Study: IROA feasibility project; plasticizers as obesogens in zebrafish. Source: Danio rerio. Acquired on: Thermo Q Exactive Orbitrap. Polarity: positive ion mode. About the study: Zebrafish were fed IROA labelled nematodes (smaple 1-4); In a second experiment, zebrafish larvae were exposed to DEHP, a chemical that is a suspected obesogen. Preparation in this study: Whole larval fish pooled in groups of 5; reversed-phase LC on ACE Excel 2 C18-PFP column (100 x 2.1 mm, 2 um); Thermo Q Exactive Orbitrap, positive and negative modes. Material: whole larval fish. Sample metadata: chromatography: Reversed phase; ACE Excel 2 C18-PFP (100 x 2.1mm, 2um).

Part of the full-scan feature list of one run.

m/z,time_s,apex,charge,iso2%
82.537,76,2.0e5,-,-
159.112,76,1.8e5,1,-
236.110,76,7.4e4,1,-
273.154,76,3.6e4,-,-
98.512,77,1.7e5,-,-
161.003,77,3.7e4,-,-
211.002,77,5.2e4,-,-
219.133,78,5.0e4,-,-
164.994,78,5.3e4,-,-
233.124,79,5.7e4,-,-
162.076,79,4.6e4,-,-
82.537,80,1.7e5,-,-
120.077,80,5.4e4,-,-
90.020,81,6.4e4,-,-
113.034,81,6.2e4,-,-
82.537,82,1.4e5,-,-
183.988,84,8.8e4,-,-
158.045,84,1.3e5,1,-
137.023,84,1.1e5,-,-
134.045,84,2.0e5,-,-
198.037,84,8.2e4,-,-
125.515,84,4.0e4,-,-
82.537,85,1.4e5,-,-
136.062,86,1.4e5,1,-
124.097,86,5.2e4,-,-
291.117,86,6.2e4,-,-
107.070,86,5.3e4,-,-
197.114,87,5.4e4,-,-
236.008,87,4.1e4,-,-
153.053,87,2.0e5,-,-
198.062,87,5.6e4,-,-
190.013,87,2.7e5,1,9
130.602,88,4.2e4,-,-
108.536,88,6.6e4,-,-
82.026,88,1.1e5,-,-
150.077,88,5.1e4,-,-
173.092,89,4.4e4,-,-
79.520,89,8.0e4,-,-
152.947,89,4.2e4,-,-
130.098,92,5.6e4,-,-
308.090,92,4.6e4,-,-
244.092,94,2.8e5,1,-
112.050,94,2.1e5,-,-
124.063,94,6.0e4,-,-
169.061,94,7.9e4,-,-
82.537,95,1.1e5,-,-
146.092,95,5.1e4,-,-
126.027,96,3.9e4,-,-
115.039,97,1.9e5,1,4
114.531,97,5.2e4,-,-
197.012,97,3.7e4,-,-
129.055,98,8.1e4,-,-
113.060,98,2.0e5,1,-
125.032,100,1.6e5,-,-
103.050,101,1.3e5,-,-
349.053,103,8.6e4,-,-
89.071,103,6.8e4,-,-
90.976,103,8.8e4,-,-
190.143,103,5.6e4,-,-
82.537,104,9.5e4,-,-
124.526,104,4.2e4,-,-
189.123,105,3.8e4,-,-
331.160,105,9.1e4,-,-
152.031,105,8.2e4,-,-
134.534,105,8.0e4,-,-
155.031,105,5.2e4,-,-
115.520,105,4.6e4,-,-
143.539,105,3.6e4,-,-
323.143,105,4.1e4,1,-
185.030,106,3.9e4,-,-
270.998,107,3.6e4,-,-
129.055,108,3.7e4,-,-
361.183,109,1.3e5,1,-
297.003,109,4.3e4,-,-
159.524,109,4.2e4,-,-
293.999,109,3.0e5,-,-
215.078,109,1.1e5,-,-
149.024,109,1.1e5,-,-
119.090,109,1.1e5,-,-
278.027,109,8.4e4,-,-
126.514,109,8.1e4,-,-
140.534,109,7.3e4,-,-
176.998,109,7.1e4,-,-
237.000,109,6.9e4,-,-
269.017,109,5.0e4,-,-
168.017,109,4.5e4,-,-
171.006,109,4.0e4,-,-
72.007,110,8.5e4,-,-
151.042,110,7.7e4,-,-
137.015,110,7.4e4,-,-
217.526,110,6.4e4,-,-
180.040,110,5.4e4,-,-
232.076,110,5.2e4,-,-
297.032,110,3.8e4,-,-
154.050,110,3.7e4,-,-
419.083,110,1.7e5,-,-
133.032,110,1.5e5,-,-
435.047,110,1.4e5,-,-
244.112,110,1.2e5,-,-
146.020,110,5.9e4,-,-
136.039,110,5.8e4,-,-
451.022,110,5.4e4,-,-
116.013,110,4.8e4,-,-
156.509,110,4.6e4,-,-
116.024,110,2.4e5,-,-
317.051,110,2.1e5,1,-
237.010,110,1.4e5,-,-
255.011,110,1.3e5,-,-
243.018,110,9.9e4,-,-
226.014,110,8.8e4,1,-
210.039,110,4.4e4,-,-
633.093,110,4.4e4,-,-
194.524,110,8.3e4,-,-
128.009,110,8.0e4,-,-
247.998,110,7.9e4,-,-
128.107,110,5.4e4,-,-
158.031,110,4.9e4,-,-
190.499,110,3.6e4,-,-
297.971,111,6.6e4,-,-
157.026,111,5.8e4,-,-
353.143,111,4.8e4,-,-
336.025,111,3.7e4,-,-
236.110,111,1.3e5,1,-
244.129,111,2.6e5,-,-
121.072,111,1.2e5,-,-
168.065,112,6.5e4,-,-
102.535,112,3.7e4,-,-
79.520,114,8.3e4,-,-
104.523,114,3.6e4,-,-
273.653,116,5.6e4,2,-
175.107,116,9.9e4,-,-
139.050,117,2.6e5,1,-
175.002,118,2.1e5,1,9
182.104,118,1.8e5,1,-
138.043,118,9.3e4,-,-
126.524,118,4.5e4,-,-
183.051,118,5.3e4,-,-
116.053,122,2.8e5,-,-
117.055,124,7.4e4,-,-
90.976,127,9.1e4,-,-
244.129,129,1.1e5,-,-
236.110,129,5.4e4,-,-
205.118,129,4.2e4,-,-
112.050,130,2.3e5,1,-
266.053,130,4.0e4,-,-
250.080,131,8.6e4,1,-
228.097,131,6.7e4,1,-
79.021,131,4.8e4,-,-
126.027,131,4.6e4,-,-
154.083,132,4.1e4,-,-
232.128,133,1.5e5,-,-
90.504,133,3.7e4,-,-
122.027,133,1.6e5,-,-
101.023,133,8.8e4,-,-
110.519,134,1.4e5,-,-
145.029,134,1.4e5,-,-
224.110,134,7.9e4,-,-
179.004,134,5.8e4,-,-
119.524,134,2.9e5,-,-
131.033,134,1.4e5,-,-
123.047,134,5.8e4,-,-
299.119,134,4.9e4,-,-
79.022,137,4.3e4,-,-
90.548,148,3.8e4,-,-
137.987,149,1.2e5,-,-
164.147,149,8.0e4,-,-
143.162,149,7.3e4,-,-
95.153,149,9.9e4,-,-
143.959,149,8.7e4,-,-
140.152,150,1.4e5,-,-
88.076,150,1.1e5,-,-
169.976,150,6.3e4,-,-
97.534,150,3.8e4,-,-
79.520,150,1.0e5,-,-
160.104,151,2.0e5,-,-
154.083,151,7.2e4,-,-
133.099,151,4.8e4,-,-
136.115,151,4.2e4,-,-
139.119,151,1.2e5,-,-
79.520,151,9.1e4,-,-
114.971,151,5.2e4,-,-
90.110,151,5.5e4,-,-
145.954,151,4.3e4,-,-
119.045,151,3.9e4,-,-
222.074,151,3.6e4,-,-
148.039,152,5.2e4,-,-
140.126,152,1.4e5,-,-
140.995,152,3.7e4,-,-
102.535,153,3.6e4,-,-
90.503,153,3.7e4,-,-
92.522,154,1.5e5,-,-
140.982,157,7.7e4,-,-
79.520,162,7.7e4,-,-
142.123,163,1.2e5,-,-
175.107,163,3.9e4,-,-
113.034,164,2.8e5,1,-
171.534,164,9.0e4,2,-
245.076,165,9.5e4,1,-
267.058,165,5.7e4,1,-
88.076,166,1.1e5,-,-
